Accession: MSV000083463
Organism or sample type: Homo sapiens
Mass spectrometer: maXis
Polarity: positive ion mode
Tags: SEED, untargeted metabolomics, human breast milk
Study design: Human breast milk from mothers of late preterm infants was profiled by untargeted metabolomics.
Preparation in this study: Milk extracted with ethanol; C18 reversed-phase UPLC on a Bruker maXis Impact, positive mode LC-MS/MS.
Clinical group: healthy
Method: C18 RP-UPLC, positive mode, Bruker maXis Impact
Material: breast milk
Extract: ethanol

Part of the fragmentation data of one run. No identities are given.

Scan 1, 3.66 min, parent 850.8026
strong (>30%): 136.0748 169.1328 252.1104 280.1641 365.2046 426.2338 448.2293 522.7952 523.2978 540.7991 589.3224 729.4075 763.4116 804.4404

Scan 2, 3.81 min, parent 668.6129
strong (>30%): 199.1793 622.0274
medium (5-30%): 86.0984 110.0708 136.0767 169.1350 183.1481 197.1306 200.1850 212.1005 227.1716 298.1783 589.3162 623.0303

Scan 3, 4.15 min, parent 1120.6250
strong (>30%): 199.1791 341.2192 426.2366 572.3298 598.3195 711.4030 784.9418 785.4457 785.9464 814.4626 862.4803 895.9952 896.4954 1120.6255

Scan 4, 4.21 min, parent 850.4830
strong (>30%): 226.1144 323.1706 438.2353
medium (5-30%): 116.0690 183.1477 341.1804 355.2350 436.2567 439.2371 440.2473 511.2863 512.2975 624.3708 697.3716

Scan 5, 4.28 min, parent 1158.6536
strong (>30%): 199.1804 227.1753 784.9417 785.4474 862.4775 952.5347 1143.6553 1144.6528 1158.6550
medium (5-30%): 415.2532 426.2356 485.2347 572.3266 711.4009

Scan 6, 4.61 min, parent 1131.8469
strong (>30%): 183.1492 185.1650 197.1277 205.1181 211.1434 213.1586 310.2116 423.2954 426.2332 453.2460 552.3138 572.3268 572.8337 862.4803

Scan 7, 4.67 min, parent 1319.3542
strong (>30%): 300.1723 354.1770 369.1923 387.2044 468.2619 552.3137 572.3293 784.9432 785.4462 862.4844 955.5651 956.0681 1143.6560 1144.6544

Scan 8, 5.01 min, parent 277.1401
strong (>30%): 201.0464 219.0561
medium (5-30%): 173.0486 202.0535 277.1366
weak (<5%): 220.0564

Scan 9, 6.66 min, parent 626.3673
strong (>30%): 623.0319
medium (5-30%): 136.0749 234.0531 339.2890 541.0142 572.3370 622.0299 624.0375
weak (<5%): 154.0872 172.0984 340.2911 554.3271 559.0221 573.3405

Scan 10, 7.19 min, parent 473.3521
strong (>30%): 217.1272 223.0489 322.2264 322.7281 359.2110
medium (5-30%): 112.0282 131.0017 149.0120 285.1741 285.2440 303.1833 323.2293 360.2147 377.2204

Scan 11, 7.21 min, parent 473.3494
strong (>30%): 112.0278 217.1270 223.0482 285.1732 303.1848 322.2257 322.7290 359.2109
medium (5-30%): 131.0012 149.0109 226.1322 267.1622 360.2124 377.2194

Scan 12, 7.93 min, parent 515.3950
strong (>30%): 231.1413 350.2579 350.7605
medium (5-30%): 112.0277 131.0001 223.0476 240.1472 295.1953 313.2070 331.2163 351.2619 387.2413 388.2422 405.2532

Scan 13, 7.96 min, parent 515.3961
strong (>30%): 231.1434 350.2578 350.7595
medium (5-30%): 112.0278 131.0019 149.0109 223.0493 295.1942 313.2021 313.2740 331.2157 351.2590 387.2364 405.2494

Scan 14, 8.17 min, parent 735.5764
strong (>30%): 184.0731 379.2824
medium (5-30%): 380.2846
weak (<5%): 185.0757

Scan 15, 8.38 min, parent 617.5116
strong (>30%): 540.0051 617.5124
medium (5-30%): 393.9706 413.9763 415.9696 455.9879 475.9947 477.9879 558.0182
weak (<5%): 289.9443 331.9521 351.9583 457.9854 541.0040

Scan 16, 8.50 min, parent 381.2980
strong (>30%): 381.2984
medium (5-30%): 130.9997 153.0239 167.0376 174.9875 185.0085 189.0047 199.0267 205.0186 338.3376
weak (<5%): 140.9848 171.0323 201.0236 203.0186

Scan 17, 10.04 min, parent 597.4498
strong (>30%): 317.2105 597.4500
medium (5-30%): 318.2081
weak (<5%): 264.2678 299.1978 303.2289 497.3626

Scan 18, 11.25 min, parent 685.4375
strong (>30%): 685.4340

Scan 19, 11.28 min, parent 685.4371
strong (>30%): 685.4379
medium (5-30%): 452.2919
